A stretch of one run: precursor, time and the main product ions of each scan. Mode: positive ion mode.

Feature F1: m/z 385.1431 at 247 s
{124.0760, 13}
{138.0916, 1}
{180.1021, 100}
{303.1704, 31}

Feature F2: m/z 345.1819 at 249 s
{89.0425, 5}
{105.0703, 5}
{117.0372, 100}
{186.0950, 10}
{202.0846, 2}
{202.1228, 89}
{213.1226, 1}
{214.0897, 14}
{229.1542, 2}
{230.1178, 45}
{297.1814, 2}
{345.1781, 1}

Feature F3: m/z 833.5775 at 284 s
{145.1018, 3}
{159.1171, 5}
{211.1478, 4}
{225.1645, 3}
{227.1427, 4}
{245.1546, 4}
{259.1690, 4}
{271.1692, 5}
{335.2369, 10}
{353.2478, 100}
{355.2642, 21}
{371.2584, 72}
{373.2743, 29}
{389.2691, 34}

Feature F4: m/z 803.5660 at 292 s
{159.1170, 5}
{171.1169, 3}
{199.1483, 3}
{213.1277, 5}
{213.1637, 5}
{231.1380, 4}
{279.2109, 3}
{281.2262, 6}
{305.2264, 4}
{323.2372, 12}
{341.2477, 100}
{355.2632, 10}
{359.2582, 32}
{373.2740, 6}

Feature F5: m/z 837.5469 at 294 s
{161.1562, 1}
{218.1274, 1}
{350.6988, 1}
{429.2615, 100}
{430.2645, 12}
{431.2756, 45}
{447.2719, 5}
{484.8851, 1}

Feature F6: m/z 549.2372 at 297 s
{360.1761, 10}
{396.1762, 11}
{408.1779, 14}
{411.1616, 11}
{414.1850, 10}
{424.1696, 14}
{426.1858, 64}
{429.1728, 22}
{442.1809, 52}
{444.1970, 88}
{462.2069, 100}
{472.1916, 18}
{490.2014, 45}
{508.2176, 17}

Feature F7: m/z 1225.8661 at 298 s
{81.0706, 2}
{105.0705, 3}
{145.1010, 3}
{147.1171, 2}
{159.1176, 9}
{161.1336, 3}
{173.1322, 2}
{213.1641, 3}
{319.2430, 3}
{337.2528, 8}
{355.2634, 100}
{356.2657, 3}
{373.2740, 70}
{391.2848, 17}

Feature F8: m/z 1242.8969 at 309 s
{159.1169, 2}
{161.1324, 1}
{213.1637, 2}
{227.1430, 2}
{227.1795, 1}
{245.1539, 4}
{247.1684, 2}
{319.2430, 4}
{337.2534, 6}
{355.2634, 100}
{373.2741, 60}
{391.2849, 3}
{426.3218, 26}
{817.5849, 3}

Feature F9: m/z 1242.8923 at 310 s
{199.1486, 2}
{213.1638, 3}
{227.1423, 2}
{241.1956, 2}
{245.1545, 2}
{313.2166, 2}
{319.2420, 4}
{337.2523, 7}
{355.2635, 100}
{373.2741, 64}
{373.3231, 2}
{391.2846, 3}
{426.3224, 26}
{817.5795, 3}

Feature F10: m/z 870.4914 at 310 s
{207.2277, 8}
{318.3017, 17}
{355.2627, 7}
{390.1620, 15}
{393.1488, 8}
{406.1577, 12}
{408.1746, 43}
{424.1667, 19}
{426.1863, 100}
{427.1919, 9}
{444.1971, 59}
{462.2059, 51}
{836.8990, 7}
{852.4863, 8}

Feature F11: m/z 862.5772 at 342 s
{83.0862, 1}
{95.0862, 3}
{97.1015, 2}
{155.0108, 3}
{268.2630, 6}
{299.2583, 100}
{369.2802, 7}
{379.2253, 4}
{387.2885, 5}
{422.2671, 26}
{440.2778, 42}
{704.1511, 1}

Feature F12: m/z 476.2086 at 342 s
{81.0705, 2}
{86.0971, 2}
{136.9313, 5}
{154.9419, 11}
{172.9522, 19}
{190.9629, 4}
{192.9576, 3}
{210.9682, 14}
{228.9792, 11}
{379.1566, 7}
{417.1704, 10}
{435.1822, 100}
{453.1934, 18}
{476.2087, 5}

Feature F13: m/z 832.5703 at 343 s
{81.0707, 2}
{83.0859, 2}
{97.1024, 1}
{109.1017, 2}
{155.0104, 3}
{216.0632, 2}
{268.2639, 6}
{295.1925, 2}
{299.2582, 100}
{379.2249, 4}
{422.2664, 20}
{440.2776, 29}

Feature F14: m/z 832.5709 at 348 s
{109.1021, 3}
{155.0103, 4}
{190.7943, 3}
{268.2620, 4}
{299.2580, 100}
{313.7617, 2}
{313.7989, 3}
{322.2577, 3}
{354.3020, 3}
{379.2254, 4}
{422.2677, 31}
{440.2773, 33}
{451.7505, 3}
{510.1931, 3}

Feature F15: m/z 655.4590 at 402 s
{251.0725, 1}
{333.1497, 2}
{335.1668, 19}
{336.1800, 8}
{337.1825, 100}
{338.1856, 1}
{353.1765, 2}
{354.1920, 2}
{355.1934, 44}
{373.2053, 4}
{378.2090, 11}
{542.3233, 1}
{637.4482, 2}
{655.4628, 8}

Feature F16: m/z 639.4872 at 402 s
{167.0708, 2}
{313.2743, 1}
{321.2103, 47}
{339.2210, 100}
{357.2314, 59}
{362.2397, 4}
{375.2414, 4}
{380.2488, 6}
{448.9678, 1}
{502.4153, 1}
{639.4877, 39}

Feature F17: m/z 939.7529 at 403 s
{165.0919, 3}
{321.2094, 29}
{339.2211, 100}
{357.2314, 72}
{375.2426, 5}
{466.0090, 4}
{527.4769, 4}
{639.4873, 96}
{807.6818, 4}

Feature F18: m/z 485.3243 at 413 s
{94.9233, 4}
{187.0364, 51}
{244.9801, 6}
{313.2744, 10}
{321.2771, 100}

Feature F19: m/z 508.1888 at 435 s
{91.0581, 8}
{149.0454, 13}
{149.0968, 7}
{167.0555, 21}
{223.0640, 80}
{225.0433, 29}
{227.0232, 4}
{281.0530, 16}
{285.0099, 10}
{297.0823, 33}
{299.0619, 100}
{355.0705, 36}
{359.0269, 6}
{371.1003, 25}

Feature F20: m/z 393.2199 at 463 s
{81.0703, 3}
{93.0344, 2}
{107.0860, 2}
{109.1022, 3}
{117.8801, 3}
{307.1368, 15}
{309.1519, 25}
{311.1664, 21}
{325.1443, 4}
{327.1618, 11}
{329.1777, 100}
{347.1883, 44}
{352.1945, 10}
{370.2030, 3}

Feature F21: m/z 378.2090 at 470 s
{331.1377, 8}
{333.1532, 16}
{335.1671, 59}
{337.1828, 100}
{353.1767, 8}
{355.1937, 76}
{362.7552, 6}
{378.2093, 15}

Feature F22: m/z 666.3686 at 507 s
{147.1175, 8}
{215.1436, 7}
{223.0518, 27}
{241.0637, 4}
{243.1758, 4}
{244.9994, 4}
{271.2063, 13}
{279.1149, 15}
{335.1783, 7}
{433.1561, 12}
{453.1226, 11}
{509.1856, 26}
{565.2494, 8}
{621.3108, 100}

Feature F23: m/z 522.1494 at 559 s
{91.0579, 9}
{149.0450, 16}
{167.0555, 21}
{221.0849, 3}
{239.0948, 5}
{266.9983, 1}
{281.0514, 16}
{283.0307, 7}
{299.0618, 100}
{322.0787, 1}
{344.9767, 13}
{359.0290, 6}
{415.0373, 9}
{503.1084, 5}

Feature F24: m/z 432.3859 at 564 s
{109.1010, 1}
{136.0885, 2}
{137.0923, 2}
{164.0833, 21}
{164.1147, 1}
{165.0908, 57}
{166.0948, 54}
{167.0968, 22}
{168.0992, 2}
{178.0941, 1}
{205.1229, 4}
{206.1255, 8}
{207.1289, 5}
{432.3872, 100}

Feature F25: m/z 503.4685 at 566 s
{116.9122, 1}
{136.0882, 2}
{164.0833, 20}
{165.0912, 37}
{205.1227, 7}
{364.8643, 1}
{430.3810, 100}
{431.3816, 1}

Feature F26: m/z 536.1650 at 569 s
{91.0579, 11}
{149.0450, 20}
{167.0555, 24}
{221.0844, 4}
{223.0638, 5}
{225.0429, 5}
{239.0949, 7}
{281.0510, 18}
{283.0305, 7}
{299.0617, 100}
{344.9765, 14}
{359.0286, 8}
{415.0368, 11}
{503.1081, 4}

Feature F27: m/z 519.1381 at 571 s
{91.0580, 16}
{149.0450, 24}
{167.0556, 32}
{221.0849, 4}
{223.0646, 4}
{225.0441, 5}
{239.0954, 9}
{266.9994, 2}
{281.0510, 17}
{283.0305, 11}
{299.0618, 100}
{344.9762, 20}
{359.0293, 8}
{415.0364, 10}

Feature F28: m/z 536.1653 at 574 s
{91.0579, 9}
{149.0450, 18}
{167.0556, 24}
{221.0845, 4}
{223.0637, 4}
{225.0430, 4}
{239.0951, 7}
{281.0510, 15}
{283.0301, 5}
{299.0617, 100}
{344.9765, 14}
{359.0287, 8}
{415.0370, 13}
{503.1088, 6}

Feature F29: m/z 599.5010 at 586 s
{111.9141, 1}
{120.0972, 2}
{145.0338, 1}
{163.1435, 1}
{209.1150, 12}
{249.1461, 13}
{400.1540, 1}
{499.4126, 2}
{599.5012, 100}

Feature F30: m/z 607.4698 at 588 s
{116.9453, 4}
{119.0604, 5}
{142.9387, 14}
{296.9242, 5}
{303.9795, 5}
{314.2219, 13}
{316.2362, 10}
{462.9817, 5}
{546.8058, 5}
{579.0323, 5}
{607.4683, 100}

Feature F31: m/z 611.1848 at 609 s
{91.0580, 59}
{149.0451, 19}
{167.0554, 21}
{221.0844, 19}
{222.0850, 12}
{239.0951, 39}
{240.0957, 28}
{268.9785, 12}
{285.0096, 43}
{286.0102, 36}
{299.0617, 36}
{300.0627, 30}
{355.0701, 69}
{356.0706, 100}

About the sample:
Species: Mus musculus
Mass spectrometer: Q Exactive
This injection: treatment: iron-deficient diet; time: day 4; material: feces; diet phase: returned to normal diet; extract: methanol-water (4:1); method: C18 reverse phase, ESI positive, Q Exactive, microflow; health: healthy
Title: 09182020 Mouse diet study microflow
Keywords: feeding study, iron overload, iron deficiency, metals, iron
